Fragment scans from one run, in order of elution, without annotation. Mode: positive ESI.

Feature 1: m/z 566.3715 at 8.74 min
#m/z (Th)	Abund
566.3728	1.000
227.2045	0.726
282.2802	0.163
310.3153	0.156
299.3153	0.146
228.2023	0.114
117.0884	0.104
281.3007	0.088
563.9004	0.066
309.3291	0.065
283.2859	0.058
564.5568	0.056
203.1267	0.055
563.3730	0.053
81.0732	0.051
89.0567	0.049
175.1255	0.049
210.1400	0.049

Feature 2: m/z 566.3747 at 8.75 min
#m/z (Th)	Abund
566.3737	1.000
227.2018	0.947
228.2030	0.275
310.3092	0.138
282.2750	0.122
564.3957	0.109
311.3141	0.108
563.8922	0.101
301.7087	0.076
209.1352	0.066
119.0848	0.064
564.3622	0.063
88.0491	0.061
115.1136	0.059
117.0873	0.059
191.9193	0.058
301.1904	0.055
563.3721	0.055

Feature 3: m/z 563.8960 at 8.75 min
#m/z (Th)	Abund
227.2004	1.000
561.3189	0.324
282.2798	0.210
560.3860	0.199
310.3096	0.153
563.8980	0.135
464.2993	0.114
562.3284	0.114
309.3231	0.109
199.1761	0.097
561.5065	0.083
327.3391	0.070
175.1336	0.069
233.1728	0.061
228.1649	0.059
311.2968	0.056
346.2361	0.056
527.8315	0.055

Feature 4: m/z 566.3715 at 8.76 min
#m/z (Th)	Abund
566.3740	1.000
227.2020	0.411
282.2766	0.140
563.8955	0.090
310.3112	0.069
564.3985	0.056
133.0885	0.042
309.3269	0.041
214.1474	0.037
175.1328	0.035
255.2329	0.035
503.3272	0.034
101.0600	0.033
299.3043	0.033
133.9013	0.030
135.1177	0.030
327.3445	0.028
147.1205	0.026

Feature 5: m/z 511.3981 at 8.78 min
#m/z (Th)	Abund
511.4028	1.000
177.1128	0.087
509.4484	0.084
227.2112	0.071
420.2516	0.064
282.2797	0.054
283.1717	0.054
509.3156	0.054
89.0600	0.049
157.1217	0.048
299.3036	0.048
349.2553	0.048
429.1190	0.048
142.0267	0.046
254.2494	0.044
284.2856	0.044
95.0124	0.043
289.1900	0.043

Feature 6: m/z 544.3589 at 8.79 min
#m/z (Th)	Abund
544.3589	1.000
227.1997	0.187
228.2038	0.072
426.3817	0.061
233.1698	0.055
224.1697	0.048
330.0616	0.048
300.1028	0.047
99.0803	0.044
165.0032	0.044
526.4752	0.044
542.4012	0.044
244.1624	0.043
290.1697	0.043
117.0904	0.039
541.3110	0.039
194.0476	0.037
327.2029	0.037

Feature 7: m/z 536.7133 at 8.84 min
#m/z (Th)	Abund
282.2782	1.000
299.3019	0.357
117.0927	0.254
233.1882	0.208
281.3015	0.161
283.2837	0.158
159.1435	0.115
81.0320	0.112
355.0642	0.112
88.0488	0.104
215.1417	0.104
371.2507	0.101
477.2935	0.101
113.0923	0.092
244.1433	0.092
371.1701	0.092
311.2950	0.089
413.3159	0.089

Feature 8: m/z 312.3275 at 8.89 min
#m/z (Th)	Abund
312.3288	1.000
232.9973	0.116
310.3022	0.102
139.1191	0.099
270.2765	0.070
275.2743	0.048
131.0718	0.046

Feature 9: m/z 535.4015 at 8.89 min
#m/z (Th)	Abund
282.2786	1.000
299.3016	0.341
264.2662	0.281
283.2819	0.149
83.0302	0.139
87.0418	0.132
117.0895	0.132
81.0317	0.128
273.1785	0.128
475.2928	0.128
175.1330	0.122
533.3722	0.122
90.9396	0.118
371.2476	0.118
533.4227	0.118
518.4877	0.115
118.0928	0.112
108.0473	0.108

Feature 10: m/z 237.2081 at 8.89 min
#m/z (Th)	Abund
133.0949	1.000
178.1566	0.600
154.1262	0.543
191.1781	0.457
156.0851	0.400
198.0901	0.400
127.1090	0.371
150.0907	0.371
179.1757	0.371
160.1069	0.357
135.0779	0.343
150.1310	0.329
219.1418	0.300
121.0623	0.286

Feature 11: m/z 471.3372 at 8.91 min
#m/z (Th)	Abund
97.0611	1.000
136.1185	0.806
345.0568	0.750
286.2178	0.695
419.2210	0.639
165.0925	0.611
298.0854	0.584
379.3080	0.584
424.1848	0.584
147.1217	0.528
215.1796	0.500
249.8967	0.444

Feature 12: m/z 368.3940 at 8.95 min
#m/z (Th)	Abund
368.3920	1.000
172.1674	0.183
243.2157	0.128
366.3752	0.104
123.1175	0.095
350.2277	0.092
117.0945	0.089
129.1079	0.089
144.1357	0.080
184.1217	0.080
125.1001	0.073
366.1871	0.073
310.2091	0.064
200.1986	0.061

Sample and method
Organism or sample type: Homo sapiens
Instrument: maXis
Study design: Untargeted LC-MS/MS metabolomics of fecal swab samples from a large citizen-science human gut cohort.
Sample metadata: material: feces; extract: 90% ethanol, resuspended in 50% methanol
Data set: AmericanGut3K dataset
Tags: Fecal
